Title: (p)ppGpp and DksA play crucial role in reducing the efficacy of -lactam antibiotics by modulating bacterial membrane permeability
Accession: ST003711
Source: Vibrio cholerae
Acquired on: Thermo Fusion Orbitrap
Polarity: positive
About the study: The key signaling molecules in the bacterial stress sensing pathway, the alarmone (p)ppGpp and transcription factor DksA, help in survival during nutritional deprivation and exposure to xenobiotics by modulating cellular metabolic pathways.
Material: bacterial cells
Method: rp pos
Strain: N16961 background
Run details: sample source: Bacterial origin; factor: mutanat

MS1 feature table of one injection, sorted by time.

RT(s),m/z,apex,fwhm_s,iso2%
86,386.0473,2.9e4,27,-
86,148.9758,2.6e4,30,-
86,680.1103,1.9e4,21,-
86,124.1202,5.6e3,12,-
86,181.0711,2.7e3,14,-
88,171.0264,4.0e4,11,-
88,220.0816,3.8e4,12,-
88,113.0962,2.6e4,195,-
88,131.0340,2.4e4,11,-
88,85.0286,1.3e4,30,-
88,130.9652,1.2e4,11,-
88,433.2043,9.7e3,18,-
88,179.1795,4.2e3,23,-
88,617.1982,3.1e3,16,-
89,149.9610,2.1e4,39,-
89,232.9969,8.0e3,9,-
89,408.0295,4.9e3,21,-
89,159.0652,4.8e3,43,-
89,86.0602,4.2e3,39,-
89,121.0166,4.2e3,37,-
89,218.2195,3.5e3,14,-
91,198.9849,1.5e4,69,-
91,141.0910,1.0e4,16,-
91,156.1464,7.2e3,209,-
91,171.1015,5.9e3,30,-
91,137.0598,5.8e3,58,-
91,455.4072,5.3e3,12,-
91,193.1205,4.6e3,90,-
91,272.2666,4.0e3,16,-
91,241.2526,3.9e3,9,-
91,158.0813,3.1e3,25,-
91,161.1325,2.9e3,16,-
93,123.0554,2.9e4,9,-
93,267.1320,1.0e4,9,-
93,299.2946,9.8e3,57,-
93,236.9982,8.1e3,11,-
93,365.0494,7.2e3,23,-
93,198.0373,5.5e3,7,-
93,113.0234,5.0e3,53,-
93,155.0703,4.6e3,19,-
93,157.0132,4.2e3,9,-
93,178.9638,4.1e3,27,-
93,289.2375,4.0e3,34,-
93,282.2793,3.9e3,16,-
93,184.0580,3.1e3,11,-
93,315.0930,3.0e3,11,-
95,210.0608,1.9e4,11,-
95,187.0601,1.1e4,11,-
95,183.1015,8.8e3,11,-
95,261.0372,8.5e3,7,-
95,276.9867,7.8e3,9,-
95,175.0237,5.4e3,11,-
95,223.1600,4.5e3,7,-
95,394.3470,4.2e3,55,-
95,203.1642,3.9e3,21,-
97,205.0707,1.9e4,11,-
97,129.0183,1.4e4,11,-
97,240.1078,1.4e4,9,-
97,275.1351,7.2e3,12,-
97,147.0289,6.5e3,11,-
97,205.1183,6.3e3,11,-
97,163.0182,6.0e3,186,-
97,169.0860,5.6e3,71,-
97,100.0758,4.7e3,28,-
97,141.0139,3.4e3,16,-
97,187.0965,3.1e3,23,-
98,187.1078,4.9e3,25,-
98,131.1067,4.8e3,30,-
98,143.0335,4.1e3,9,-
98,112.0839,3.8e3,37,-
98,100.0394,3.0e3,11,-
100,247.1289,2.5e4,11,-
100,298.0820,2.3e4,195,-
100,234.0973,2.0e4,19,-
100,285.2789,1.6e4,133,-
100,108.0809,6.8e3,255,-
100,193.0288,5.4e3,110,-
100,652.0526,3.0e3,16,-
102,376.2596,7.7e3,87,-
102,159.1129,6.2e3,25,-
102,250.1299,5.5e3,9,-
102,298.1146,4.9e3,7,-
102,195.1377,4.5e3,9,-
102,160.0248,4.0e3,7,-
102,227.1642,3.8e3,53,-
102,293.1222,3.7e3,7,-
102,251.2007,3.6e3,30,-
102,172.1413,3.6e3,37,-
102,174.0761,3.4e3,19,-
102,219.2108,2.5e3,19,-
104,175.0017,3.6e4,11,-
104,138.0429,2.6e4,11,-
104,419.2629,1.2e4,9,-
104,311.0402,1.0e4,9,-
104,220.9983,9.0e3,9,-
104,181.0097,8.6e3,9,-
104,288.2251,6.1e3,108,-
104,278.1833,5.4e3,66,-
104,224.1142,5.3e3,11,-
104,285.2425,3.7e3,16,-
105,165.0910,3.9e4,12,-
105,180.0880,1.6e4,12,-
105,433.2787,1.4e4,9,-
105,163.1118,1.1e4,168,-
105,320.1452,9.1e3,7,-
105,173.1536,6.4e3,90,-
105,286.2822,3.6e3,27,-
105,306.2429,3.2e3,9,-
105,197.1167,3.1e3,11,-
107,246.1449,1.6e4,12,-
107,229.2162,1.0e4,184,-
107,90.9478,8.7e3,112,-
107,163.0614,6.8e3,14,-
107,430.0886,5.8e3,69,-
107,84.0809,4.6e3,39,-
107,276.1555,4.4e3,7,-
107,187.1693,4.2e3,30,-
109,148.9758,3.3e4,28,-
109,130.9652,1.4e4,21,-
109,152.0319,1.4e4,11,-
109,255.2683,1.3e4,145,-
109,167.1067,9.6e3,74,-
109,344.0912,9.3e3,16,-
109,360.1879,6.7e3,12,-
109,211.2057,6.6e3,220,-
109,375.1016,4.9e3,69,-
109,117.0547,4.7e3,32,-
109,224.0779,4.7e3,14,-
109,146.9376,3.6e3,19,-
109,279.2724,3.5e3,11,-
109,143.9968,3.4e3,11,-
109,142.1309,2.9e3,9,-
111,355.0700,3.7e4,193,-
111,141.0910,1.2e4,25,-
111,183.1015,1.0e4,27,-
111,125.1326,7.0e3,207,-
111,290.1348,6.6e3,7,-
111,248.9674,6.3e3,35,-
111,179.1064,6.0e3,44,-
111,237.1848,5.0e3,32,-
111,225.1483,2.6e3,9,-
112,135.1169,2.9e4,344,-
112,277.1799,2.1e4,220,-
112,162.0584,1.6e4,9,-
112,375.0952,1.4e4,184,-
112,277.2649,8.4e3,80,-
112,284.2666,6.5e3,27,-
112,428.3817,4.6e3,16,-
112,236.2091,4.4e3,34,-
112,191.1795,4.2e3,11,-
112,100.1122,3.9e3,23,-
114,332.1454,7.8e3,18,-
114,163.9403,6.1e3,94,-
114,199.1329,4.5e3,81,-
114,333.1770,4.4e3,14,-
114,143.0340,3.0e3,11,-
114,181.0711,2.6e3,14,-
116,165.0910,3.8e4,7,-
116,85.0649,1.8e4,193,-
116,368.0854,1.7e4,19,-
116,185.1900,1.3e4,81,-
116,227.9384,8.9e3,35,-
116,357.0669,7.8e3,182,-
116,107.0493,7.3e3,128,-
116,184.0581,6.5e3,39,-
116,265.2526,5.6e3,205,-
116,208.0639,5.4e3,7,-
116,455.4073,4.9e3,16,-
116,90.0632,4.8e3,30,-
116,301.0586,4.0e3,25,-
116,70.0653,3.5e3,14,-
116,72.0809,3.4e3,32,-
116,255.1956,2.9e3,18,-
118,158.1540,1.5e4,12,-
118,354.0576,9.7e3,18,-
118,171.1016,6.3e3,30,-
118,369.3517,6.0e3,179,-
118,206.1984,3.4e3,16,-
118,72.0891,3.3e3,12,-
118,83.0493,3.3e3,30,-
118,106.0042,3.3e3,19,-
120,463.1308,1.4e4,195,-
120,91.0391,8.1e3,62,-
120,223.1602,7.2e3,35,-
120,442.3011,4.5e3,30,-
120,361.2084,4.0e3,7,-
120,147.0139,3.8e3,14,-
120,392.2877,3.8e3,25,-
120,136.1203,3.6e3,27,-
120,118.0945,3.6e3,21,-
121,266.0425,2.6e4,9,-
121,270.0139,1.9e4,9,-
121,177.9560,1.6e4,136,-
121,128.1071,4.2e3,35,-
121,158.1257,4.1e3,7,-
121,174.1278,3.9e3,50,-
121,187.0966,3.8e3,16,-
121,205.1224,3.7e3,14,-
121,207.2108,3.4e3,27,-
121,163.0754,3.3e3,12,-
